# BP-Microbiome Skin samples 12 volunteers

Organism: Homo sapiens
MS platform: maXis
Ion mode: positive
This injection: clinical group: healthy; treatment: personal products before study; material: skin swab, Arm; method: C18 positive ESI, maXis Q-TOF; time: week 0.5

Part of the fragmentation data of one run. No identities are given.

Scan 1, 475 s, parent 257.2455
strong (>30%): 87.043 95.094 101.065 102.059 103.073 107.090 121.100 125.093 125.999 143.960 145.127 146.938 171.133 202.865 203.174 239.086 240.151

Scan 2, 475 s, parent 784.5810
strong (>30%): 160.970 209.187 255.227 309.282 310.267 377.336 479.313 513.430 549.339 714.880 784.588
medium (5-30%): 310.824 344.248 345.196 354.308 523.329 709.024 768.574

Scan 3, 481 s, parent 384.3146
strong (>30%): 92.056 252.878 296.055 300.167 327.231 338.313 339.326 361.154 384.317
medium (5-30%): 80.946 160.095 229.059 339.227 339.359 342.170 359.177 360.170 367.907

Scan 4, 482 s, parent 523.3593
strong (>30%): 143.105 175.127 215.124 309.278 310.288 489.353 508.428 508.764 521.416 523.365
medium (5-30%): 89.057 152.076 185.118 211.094 327.298 487.367 503.391 514.326

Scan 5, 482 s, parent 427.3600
strong (>30%): 110.095 135.114 139.074 427.362
medium (5-30%): 81.065 83.084 107.084 109.092 119.089 121.102 147.111 161.133 163.151 189.159 213.157 248.233 299.272 367.333

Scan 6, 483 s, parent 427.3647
strong (>30%): 105.070 107.080 110.093 113.101 148.828 153.104 161.141 189.161 217.195 299.258 367.333 368.328 384.353 427.365
medium (5-30%): 109.099 247.179 303.247 368.350

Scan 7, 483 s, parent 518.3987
strong (>30%): 184.886 215.124 227.127 233.177 239.248 245.139 309.275 313.267 313.278 483.366
medium (5-30%): 82.943 111.118 133.079 246.145 303.164 333.252 482.328 503.387

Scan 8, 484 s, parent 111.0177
strong (>30%): 99.525 100.510 108.513 108.545
weak (<5%): 85.708

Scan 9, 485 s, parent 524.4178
strong (>30%): 89.059 98.111 168.047 178.112 184.886 191.144 199.091 275.250 283.157 304.178 313.295 326.184 348.327 383.333 439.973 507.421 508.417 524.411

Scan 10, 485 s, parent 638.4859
strong (>30%): 118.093 129.090 133.084 173.078 175.133 204.155 234.177 297.275 331.255 349.247 447.286 469.405 483.337 621.433 630.418 635.976 636.482 638.484

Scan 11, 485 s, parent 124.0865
strong (>30%): 124.038 124.085
medium (5-30%): 123.094

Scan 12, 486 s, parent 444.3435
strong (>30%): 104.068 107.083 370.309 444.340
medium (5-30%): 139.074 149.100 166.117 175.131 199.119 206.128 286.252 287.144 329.250 372.339 380.105 413.266 425.315 442.346

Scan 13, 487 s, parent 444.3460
strong (>30%): 444.348
medium (5-30%): 82.940 133.100 142.088 156.124 170.119 182.120 196.127 370.304 442.316
weak (<5%): 93.068 116.072 140.094 147.115 226.966 243.853 389.999 427.374

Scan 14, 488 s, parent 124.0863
strong (>30%): 124.088
medium (5-30%): 82.028

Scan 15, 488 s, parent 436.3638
strong (>30%): 85.876 89.058 120.087 134.995 178.113 180.920 184.897 195.119 223.112 352.854 371.317 389.238 391.827 392.336 393.339 417.790 419.353 420.423

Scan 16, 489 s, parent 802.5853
strong (>30%): 165.169 177.107 181.124 200.120 205.106 226.952 233.173 275.911 333.149 349.287 353.244 357.302 383.751 388.788 438.189 487.308 639.444 802.593

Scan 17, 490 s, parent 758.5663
strong (>30%): 111.125 117.088 127.151 133.091 158.953 161.078 179.102 184.886 197.910 281.180 295.102 337.893 503.323 509.300 568.231 584.404 610.329 755.504

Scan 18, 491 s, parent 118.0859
strong (>30%): 118.087
medium (5-30%): 117.106

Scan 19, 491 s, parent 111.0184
strong (>30%): 97.013 101.006 106.012 109.016

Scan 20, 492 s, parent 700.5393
strong (>30%): 89.057 103.069 155.104 166.092 175.067 187.172 229.146 239.987 337.082 358.267 358.708 402.930 485.285 531.313 620.606 633.414 669.472 698.468

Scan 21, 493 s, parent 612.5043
strong (>30%): 99.118 612.497
medium (5-30%): 85.048 87.046 89.069 108.090 133.085 135.101 141.160 177.120 206.143 215.200 284.258 284.822 313.314 334.761 337.093 608.223

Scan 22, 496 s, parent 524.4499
strong (>30%): 82.942 111.110 117.085 133.086 140.153 151.078 177.114 193.157 269.268 283.174 320.854 337.261 381.329 486.737 507.423 507.534 509.433 524.442

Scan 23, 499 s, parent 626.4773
strong (>30%): 89.053 101.060 113.134 133.086 158.967 177.115 226.947 234.149 266.163 283.262 304.247 323.185 375.294 423.242 483.358 494.820 543.356 612.458

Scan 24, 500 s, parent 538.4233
strong (>30%): 117.093 133.083 141.155 163.095 186.120 224.082 271.235 279.708 283.173 292.226 299.032 538.427
medium (5-30%): 111.109 161.075 184.886 239.148 313.268 478.521

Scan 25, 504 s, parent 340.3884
strong (>30%): 340.391
medium (5-30%): 80.949 162.910 216.912 228.046 257.052 284.805 302.134
weak (<5%): 336.046

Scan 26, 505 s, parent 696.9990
strong (>30%): 311.292
medium (5-30%): 117.088 141.869 170.038 175.137 186.121 195.123 213.152 214.020 233.172 251.193 262.200 281.243 313.296 378.766 518.270 657.316 695.443

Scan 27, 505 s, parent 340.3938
strong (>30%): 340.390
medium (5-30%): 80.947 110.957 204.989 216.983 219.099 286.798 293.291 297.171 298.321 310.165 338.338

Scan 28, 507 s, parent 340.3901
strong (>30%): 340.390
medium (5-30%): 203.058 213.149 216.906 246.851 263.224 297.171 300.356 303.787 326.882 327.237
weak (<5%): 149.970

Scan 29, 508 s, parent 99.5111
strong (>30%): 97.005 99.507

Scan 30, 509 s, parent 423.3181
strong (>30%): 423.319
medium (5-30%): 95.083 118.967 144.954 153.038 169.045 175.164 189.009 221.101 224.838 244.839 294.145 337.201 377.224 379.190 395.234 400.228 401.214
